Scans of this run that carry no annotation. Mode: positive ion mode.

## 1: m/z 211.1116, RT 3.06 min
strong (>30%): 93.070 105.033 107.085 111.108 121.097 125.065 129.076 133.101 134.105 135.081 137.095 138.097 149.060 150.060 151.109 151.143 153.089 167.071 167.110 181.123 189.040 191.139 193.083 193.127 195.032 201.076 202.089
medium (5-30%): 135.111

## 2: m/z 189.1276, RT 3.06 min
strong (>30%): 125.096 171.100
medium (5-30%): 97.101 98.103 107.085 126.100 135.078 143.107 153.089 172.108
weak (<5%): 91.052 92.058 93.073 108.089 111.083 117.939 121.099 124.931 133.101 136.079 137.096 144.043 167.055 167.117 173.108 173.137 187.074 187.093

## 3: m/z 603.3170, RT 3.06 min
strong (>30%): 227.059 245.069 415.164 416.168
medium (5-30%): 209.049 228.063 246.071 263.081 365.128 433.174
weak (<5%): 153.018 181.052 191.044 261.041 264.088 265.134 292.123 305.140 309.154 312.193 415.216 417.173 434.182 460.934 479.276 506.194 554.035 600.305

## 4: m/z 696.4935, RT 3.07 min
strong (>30%): 125.059 133.089 137.062 147.113 163.045 166.067 167.069 177.115 181.046 193.096 201.121 213.184 224.179 231.054 234.125 245.071 267.066 363.180 395.200 405.979 409.229 509.212 511.219 513.155 640.669 643.720 679.413 681.384

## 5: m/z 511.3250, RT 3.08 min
strong (>30%): 129.103 143.118 157.096 171.111 186.123 204.135 299.212 390.238 508.620
medium (5-30%): 102.054 141.106 201.124 228.139 243.132 281.196 303.200 316.690 323.130 323.154 355.193 358.156 374.705 391.234 414.243 497.307 507.595 508.941 509.623

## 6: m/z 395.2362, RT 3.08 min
strong (>30%): 167.017 190.067 233.077 333.163 345.211 392.690 393.189
medium (5-30%): 99.044 122.057 123.048 133.103 135.120 145.097 165.128 181.091 195.126 205.093 212.056 223.097 230.172 239.073 255.234 303.133 331.121 376.178 377.173 377.212 393.113

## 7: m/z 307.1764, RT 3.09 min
strong (>30%): 98.974 117.055 123.045 140.123 159.079 173.099 179.114 217.124 219.062 248.165 251.071 258.858 259.105 278.098 289.149 305.133
medium (5-30%): 103.054 144.059 151.053 166.049 187.128 247.101 252.099 256.191 279.044 289.195 289.739 291.177

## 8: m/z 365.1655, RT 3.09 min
strong (>30%): 105.034 111.080 119.086 133.088 135.173 136.074 163.114 175.003 177.066 182.048 183.077 204.095 215.034 215.095 221.005 221.191 228.138 229.196 240.129 245.112 249.184 251.088 254.063 265.043 279.127 327.089 345.157 362.187

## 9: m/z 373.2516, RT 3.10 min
strong (>30%): 211.169
medium (5-30%): 109.101 119.085 135.117 175.150 177.110 193.159 212.173
weak (<5%): 95.085 107.086 121.101 123.116 133.083 133.101 144.083 151.149 165.091 166.087 176.150 194.165 203.069 209.154 219.063 221.077 221.137 301.149 319.090 355.118

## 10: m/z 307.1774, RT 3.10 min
strong (>30%): 141.068 143.104 146.102 149.097 163.073 166.098 169.060 177.124 181.075 187.069 194.081 195.074 219.062 219.138 221.123 233.126 238.057 244.104 249.157 261.105 261.157 268.094 271.186 272.136 281.120 289.167 292.154 305.136

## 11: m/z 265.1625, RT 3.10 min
strong (>30%): 115.053 139.113 155.106 166.085 167.106 173.059 183.101 203.071 205.082 205.110 209.062 209.116 229.142 231.143 249.109 249.149 263.123
medium (5-30%): 91.056 95.086 130.038 139.075 159.119 173.102 183.071 190.062 191.104 193.099 196.145

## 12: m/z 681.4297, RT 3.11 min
strong (>30%): 337.106 365.137 366.138
medium (5-30%): 129.102 143.122 204.131 307.147 309.168 338.106 339.182 367.207 396.200 678.630
weak (<5%): 186.128 316.249 324.108 337.163 337.209 353.180 367.138 376.182 381.191 602.574 616.954 617.559 620.821 631.133 652.311

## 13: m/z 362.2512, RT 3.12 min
strong (>30%): 163.075 177.112
medium (5-30%): 102.068 105.034 124.081 133.087 146.092 155.098 164.078 175.094 178.119 199.125 221.139 222.141 243.151 265.165 327.213 343.152 345.154
weak (<5%): 106.039 167.070 186.113 250.094 262.111 263.145 309.195 340.214 344.154

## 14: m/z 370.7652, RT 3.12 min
strong (>30%): 133.087 221.137 362.224
medium (5-30%): 146.092 154.083 155.099 166.090 177.115 181.084 209.118 210.116 229.154 231.084 232.124 243.150 247.105 275.198 309.190 340.708 351.211 352.208 353.220 354.204 362.728 368.208 369.170 369.198 369.226

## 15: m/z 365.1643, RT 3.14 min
strong (>30%): 115.055 120.076 137.022 163.114 169.066 203.094 233.094 237.064 240.021 243.097 245.084 245.152 248.139 253.161 276.076 309.160 309.227 311.877 324.040 333.110 342.122 347.142 349.205 353.162 361.891 363.174 363.210 363.261

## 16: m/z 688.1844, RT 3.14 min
strong (>30%): 129.103 177.095 181.048 201.124 240.132 245.158 289.123 343.114 344.200 347.149 349.166 351.175 351.214 499.236 502.306 547.295 566.744 573.728 574.085 603.721 613.831 622.393 642.059 645.913 646.367 680.875 684.812 686.365

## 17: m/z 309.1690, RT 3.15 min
strong (>30%): 291.134
medium (5-30%): 209.115 248.093 292.137 293.138 307.151
weak (<5%): 93.045 107.089 109.059 121.039 127.116 138.097 167.106 172.109 181.048 193.099 201.056 207.146 254.114 261.160 265.143 267.018 267.047 273.136 286.153 291.199 292.197 294.128

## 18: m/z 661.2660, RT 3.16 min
strong (>30%): 181.050
medium (5-30%): 140.044 153.053 171.109 177.051 183.147 193.066 199.064 207.068 253.091 297.143 301.103 314.688 319.112 319.145 320.124 331.113 343.101 351.174 365.134 489.655 523.176 544.981 548.454 558.294 578.309 600.326 659.288

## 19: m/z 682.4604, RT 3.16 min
strong (>30%): 365.135
medium (5-30%): 103.022 147.047 168.087 170.091 225.168 231.153 243.899 337.105 337.201 338.104 341.157 341.194 353.105 365.195 366.138 367.141 367.208 385.209 441.145 479.689 511.801 528.007 573.680 639.306 646.115 646.361 652.885

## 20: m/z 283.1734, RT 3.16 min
strong (>30%): 253.086 269.135 281.136 281.169
medium (5-30%): 109.101 111.043 111.082 127.112 128.064 147.036 149.058 155.072 155.124 165.073 175.145 181.128 181.164 182.050 183.101 203.930 222.109 225.168 226.085 231.142 239.166 253.050 261.089 281.067

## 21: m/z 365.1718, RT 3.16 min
strong (>30%): 112.046 121.064 150.065 167.071 182.974 217.121 224.110 243.099 243.158 248.139 249.141 314.114 363.142 363.205
medium (5-30%): 109.067 123.081 133.048 156.079 162.099 163.073 171.093 179.072 183.104 206.105 211.096 224.149 281.794 345.188

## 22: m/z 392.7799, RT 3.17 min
strong (>30%): 133.086 384.237 384.736
medium (5-30%): 120.079 155.098 166.089 167.067 177.112 195.124 199.126 210.117 221.139 231.104 232.126 237.112 243.153 261.160 265.161 327.177 340.212 355.212 360.111 362.217 377.277 387.229 391.150 391.208 391.263

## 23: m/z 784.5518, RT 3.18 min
strong (>30%): 110.069 123.075 129.100 171.106 178.113 195.102 231.138 245.077 257.162 302.707 309.141 321.040 335.182 369.112 379.219 401.732 444.113 465.232 499.190 501.201 527.336 626.357 704.949 707.987 720.084 767.463 768.361 782.221

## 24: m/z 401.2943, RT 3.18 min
strong (>30%): 384.232 392.750 395.226
medium (5-30%): 133.087 155.102 173.138 177.161 185.063 195.105 227.100 265.171 296.188 300.019 311.108 327.240 351.211 353.154 365.234 370.730 373.215 384.335 384.735 385.250 391.958 393.249 393.753 395.730 396.231

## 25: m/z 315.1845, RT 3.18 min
strong (>30%): 107.049 133.065 149.060
medium (5-30%): 103.055 105.033 105.070 106.040 108.051 121.067 134.072 150.064 151.041 159.079 165.075 167.071 177.093 185.096 191.107 192.110 218.074 237.092 252.213 281.172 286.049 295.129 298.214 299.093
weak (<5%): 109.064

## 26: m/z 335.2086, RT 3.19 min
strong (>30%): 125.101 130.066 139.073 144.076 149.060 150.061 160.985 169.084 174.139 176.049 181.081 193.049 202.056 212.039 221.050 235.115 247.130 249.078 283.201 292.127 308.142 333.135
medium (5-30%): 145.063 152.125 173.133 183.069 231.099 238.128

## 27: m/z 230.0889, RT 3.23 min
strong (>30%): 105.034 149.060 211.096
medium (5-30%): 106.037 150.063 160.992 197.013 212.098
weak (<5%): 179.001 207.055 208.056 213.099 215.022 225.061

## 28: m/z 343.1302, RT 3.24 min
strong (>30%): 105.034 163.076
medium (5-30%): 127.936 150.979 164.080 169.090 181.048 212.091 265.016 273.196 283.028 313.129 325.096 341.270
weak (<5%): 103.055 120.088 132.050 149.060 160.978 176.052 183.104 209.021 217.109 227.124 230.063 233.113 275.168 289.012

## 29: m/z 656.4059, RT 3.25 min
strong (>30%): 129.102 181.048 186.119 234.083 237.128 343.101 480.230
medium (5-30%): 132.102 171.111 189.087 199.066 221.103 297.152 298.150 313.188 316.159 328.179 365.194 475.761 481.734 551.281 553.438 553.802 566.302 593.521 596.887 613.334 643.697

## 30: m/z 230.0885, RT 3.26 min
strong (>30%): 105.034 149.059 211.097
medium (5-30%): 106.034 116.997 122.836 133.101 141.071 143.030 150.064 157.027 158.090 171.098 173.015 179.004 183.069 184.905 193.125 197.013 201.081 209.063 211.068 211.146 212.098 213.115 220.084 221.091 222.085

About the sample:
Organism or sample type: Homo sapiens
Instrument: maXis
Sample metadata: material: skin swab
Title: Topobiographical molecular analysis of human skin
